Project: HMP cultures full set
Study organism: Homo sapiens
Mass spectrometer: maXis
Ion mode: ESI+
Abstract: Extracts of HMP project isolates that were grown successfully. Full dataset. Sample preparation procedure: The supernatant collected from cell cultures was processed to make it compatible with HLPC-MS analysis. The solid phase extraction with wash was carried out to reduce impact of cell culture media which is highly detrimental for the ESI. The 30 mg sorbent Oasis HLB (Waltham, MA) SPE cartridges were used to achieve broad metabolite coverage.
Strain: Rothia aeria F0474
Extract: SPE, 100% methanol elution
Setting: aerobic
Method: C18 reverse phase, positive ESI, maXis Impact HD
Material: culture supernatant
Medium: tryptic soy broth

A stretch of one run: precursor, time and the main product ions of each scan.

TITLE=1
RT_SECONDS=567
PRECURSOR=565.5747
#ProductMz, Height
131.052, 0.04
281.300, 0.27
282.282, 0.85
283.288, 0.15
284.295, 0.05
299.309, 0.35
309.328, 0.25
310.314, 1.00
311.316, 0.20
327.344, 0.26
328.351, 0.13
565.574, 0.50
$$$$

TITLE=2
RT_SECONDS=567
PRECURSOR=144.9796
#ProductMz, Height
121.962, 1.00
123.961, 0.22
131.957, 0.08
133.958, 0.04
144.979, 0.26
$$$$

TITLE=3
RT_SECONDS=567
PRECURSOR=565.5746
#ProductMz, Height
281.293, 0.27
282.283, 0.97
283.291, 0.08
299.310, 0.40
309.330, 0.25
310.315, 1.00
311.314, 0.19
312.328, 0.04
327.340, 0.40
328.350, 0.09
565.575, 0.50
$$$$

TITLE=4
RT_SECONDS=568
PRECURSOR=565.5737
#ProductMz, Height
281.297, 0.29
282.283, 0.84
283.288, 0.16
299.308, 0.46
300.311, 0.13
309.330, 0.33
310.314, 0.82
311.317, 0.22
327.341, 0.45
328.342, 0.06
565.574, 1.00
$$$$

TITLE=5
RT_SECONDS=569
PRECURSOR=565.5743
#ProductMz, Height
281.298, 0.30
282.282, 0.85
283.285, 0.19
299.309, 0.57
300.314, 0.09
309.330, 0.21
310.315, 0.91
311.316, 0.25
327.340, 0.52
328.343, 0.12
547.562, 0.04
565.575, 1.00
$$$$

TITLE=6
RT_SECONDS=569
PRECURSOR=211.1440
#ProductMz, Height
81.060, 0.10
109.098, 0.08
175.102, 0.07
211.147, 1.00
$$$$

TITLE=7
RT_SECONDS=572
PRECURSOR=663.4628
#ProductMz, Height
132.089, 0.05
147.112, 0.04
251.048, 0.19
327.082, 0.56
328.081, 0.14
383.147, 0.57
384.159, 0.06
385.150, 0.06
439.209, 1.00
440.215, 0.21
495.272, 0.86
496.278, 0.27
551.337, 0.28
552.344, 0.09
607.402, 0.71
608.402, 0.33
609.404, 0.07
663.465, 0.67
$$$$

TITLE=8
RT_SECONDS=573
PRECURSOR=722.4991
#ProductMz, Height
251.049, 0.08
327.080, 0.18
328.087, 0.05
383.146, 0.12
439.208, 0.25
440.210, 0.06
495.273, 0.34
496.277, 0.13
551.332, 0.09
607.400, 0.13
608.408, 0.05
663.463, 0.38
664.465, 0.19
665.477, 0.04
685.445, 1.00
686.451, 0.24
$$$$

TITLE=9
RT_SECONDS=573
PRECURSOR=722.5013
#ProductMz, Height
251.047, 0.06
327.082, 0.12
383.147, 0.10
439.211, 0.27
440.213, 0.05
495.273, 0.42
496.278, 0.14
551.339, 0.06
607.401, 0.12
608.405, 0.05
663.463, 0.40
664.467, 0.24
685.446, 1.00
686.449, 0.29
$$$$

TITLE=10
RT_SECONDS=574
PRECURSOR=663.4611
#ProductMz, Height
147.109, 0.04
152.052, 0.05
168.056, 0.04
251.048, 0.17
252.053, 0.06
307.108, 0.08
327.080, 0.53
328.089, 0.12
329.097, 0.04
383.148, 0.40
384.149, 0.12
439.158, 0.04
439.208, 0.80
440.143, 0.04
440.213, 0.26
494.703, 0.05
495.272, 0.53
495.346, 0.04
496.273, 0.20
510.454, 0.04
551.335, 0.28
551.626, 0.04
552.336, 0.19
607.402, 0.74
608.394, 0.29
618.898, 0.04
633.925, 0.04
663.459, 1.00
$$$$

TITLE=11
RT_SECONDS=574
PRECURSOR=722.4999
#ProductMz, Height
251.052, 0.05
327.080, 0.20
383.146, 0.06
384.154, 0.06
439.210, 0.25
495.270, 0.34
496.276, 0.11
551.332, 0.09
607.403, 0.10
608.396, 0.07
663.462, 0.52
664.465, 0.24
665.462, 0.06
685.445, 1.00
686.449, 0.22
$$$$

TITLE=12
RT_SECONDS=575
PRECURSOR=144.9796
#ProductMz, Height
103.951, 0.07
121.962, 1.00
123.961, 0.21
131.958, 0.13
144.978, 0.31
$$$$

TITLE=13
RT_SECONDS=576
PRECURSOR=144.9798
#ProductMz, Height
121.962, 1.00
122.967, 0.06
123.959, 0.19
131.959, 0.07
144.979, 0.14
$$$$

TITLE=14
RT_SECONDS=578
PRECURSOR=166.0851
#ProductMz, Height
103.050, 0.07
120.077, 1.00
121.077, 0.12
124.051, 0.04
124.084, 0.10
131.047, 0.11
149.023, 0.05
$$$$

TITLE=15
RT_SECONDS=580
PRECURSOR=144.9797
#ProductMz, Height
99.056, 0.04
121.962, 1.00
123.961, 0.22
131.958, 0.12
144.982, 0.17
$$$$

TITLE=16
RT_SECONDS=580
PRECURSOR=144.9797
#ProductMz, Height
121.962, 1.00
122.967, 0.07
123.960, 0.16
131.956, 0.12
133.956, 0.05
144.978, 0.16
$$$$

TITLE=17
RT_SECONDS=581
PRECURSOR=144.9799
#ProductMz, Height
121.962, 1.00
122.966, 0.06
123.961, 0.17
131.962, 0.16
$$$$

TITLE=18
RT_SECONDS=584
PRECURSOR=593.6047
#ProductMz, Height
309.332, 0.54
310.315, 1.00
311.318, 0.28
327.340, 0.73
328.342, 0.10
593.606, 0.91
$$$$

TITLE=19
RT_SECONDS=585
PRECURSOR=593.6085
#ProductMz, Height
309.329, 0.22
310.314, 1.00
311.316, 0.17
327.341, 0.18
328.343, 0.04
593.605, 0.43
$$$$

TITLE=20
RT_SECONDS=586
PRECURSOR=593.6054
#ProductMz, Height
282.283, 0.04
309.332, 0.24
310.314, 1.00
311.289, 0.05
311.319, 0.29
312.318, 0.09
327.341, 0.33
328.341, 0.10
593.609, 0.67
$$$$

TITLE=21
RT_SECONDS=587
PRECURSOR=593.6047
#ProductMz, Height
309.331, 0.32
310.314, 1.00
311.316, 0.26
327.343, 0.40
593.607, 0.37
$$$$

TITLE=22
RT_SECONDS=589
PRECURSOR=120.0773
#ProductMz, Height
103.049, 0.26
105.070, 0.17
106.009, 0.04
120.078, 1.00
$$$$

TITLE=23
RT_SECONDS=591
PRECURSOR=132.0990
#ProductMz, Height
86.090, 1.00
98.995, 0.06
106.010, 0.06
110.901, 0.04
115.954, 0.07
120.023, 0.05
121.961, 0.08
132.096, 0.35
$$$$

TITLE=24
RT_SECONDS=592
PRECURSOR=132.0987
#ProductMz, Height
86.090, 1.00
87.040, 0.06
87.999, 0.07
90.973, 0.06
97.003, 0.18
98.002, 0.07
107.007, 0.12
121.964, 0.05
123.961, 0.09
124.973, 0.05
132.100, 0.21
$$$$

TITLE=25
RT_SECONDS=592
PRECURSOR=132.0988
#ProductMz, Height
86.090, 1.00
87.091, 0.06
106.010, 0.05
113.085, 0.06
121.964, 0.10
132.100, 0.47
$$$$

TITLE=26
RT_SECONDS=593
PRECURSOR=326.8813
#ProductMz, Height
90.971, 1.00
98.099, 0.16
129.065, 0.09
164.044, 0.05
166.090, 0.15
186.206, 0.12
213.126, 0.09
215.143, 0.13
229.105, 0.07
229.150, 0.05
231.073, 0.09
240.971, 0.06
246.985, 0.10
255.122, 0.11
258.955, 0.05
275.101, 0.10
279.923, 0.14
286.991, 0.09
292.128, 0.11
310.132, 0.21
311.160, 0.11
324.325, 0.09
325.029, 0.06
325.261, 0.07
325.329, 0.09
$$$$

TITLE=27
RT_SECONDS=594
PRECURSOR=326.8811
#ProductMz, Height
80.942, 0.09
83.054, 0.10
90.971, 1.00
99.041, 0.16
111.113, 0.10
129.095, 0.09
156.089, 0.10
158.964, 0.12
162.073, 0.12
166.075, 0.12
186.120, 0.11
186.225, 0.12
191.029, 0.12
203.050, 0.11
210.191, 0.12
256.938, 0.14
257.976, 0.14
266.289, 0.12
269.003, 0.11
270.242, 0.14
279.890, 0.13
284.299, 0.11
286.992, 0.08
310.130, 0.13
311.139, 0.12
325.157, 0.09
$$$$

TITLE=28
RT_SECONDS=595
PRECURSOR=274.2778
#ProductMz, Height
80.944, 0.13
88.067, 0.09
106.089, 0.05
172.086, 0.06
177.069, 0.08
178.058, 0.05
178.077, 0.06
187.114, 0.05
199.179, 0.07
215.130, 0.08
256.265, 0.03
257.277, 0.09
274.276, 1.00
$$$$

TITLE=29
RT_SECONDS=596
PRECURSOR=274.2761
#ProductMz, Height
88.068, 0.19
106.075, 0.07
106.087, 0.11
184.077, 0.08
204.995, 0.07
206.902, 0.07
218.083, 0.07
231.042, 0.05
231.118, 0.06
232.145, 0.07
242.145, 0.07
245.041, 0.07
245.174, 0.05
255.250, 0.06
256.278, 0.10
257.273, 0.08
274.278, 1.00
$$$$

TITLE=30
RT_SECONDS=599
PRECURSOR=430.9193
#ProductMz, Height
90.972, 0.32
158.964, 0.48
162.044, 0.06
182.892, 0.07
209.089, 0.05
226.953, 1.00
227.961, 0.06
245.168, 0.04
261.945, 0.06
265.081, 0.07
290.986, 0.05
292.205, 0.06
294.956, 0.05
310.834, 0.06
428.741, 0.05
$$$$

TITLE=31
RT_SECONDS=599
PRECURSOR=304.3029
#ProductMz, Height
90.971, 0.09
91.048, 0.40
99.068, 0.10
157.054, 0.10
160.086, 0.06
167.005, 0.06
185.027, 0.05
185.076, 0.09
187.121, 0.06
212.239, 0.29
302.306, 0.34
302.341, 0.08
304.303, 1.00
$$$$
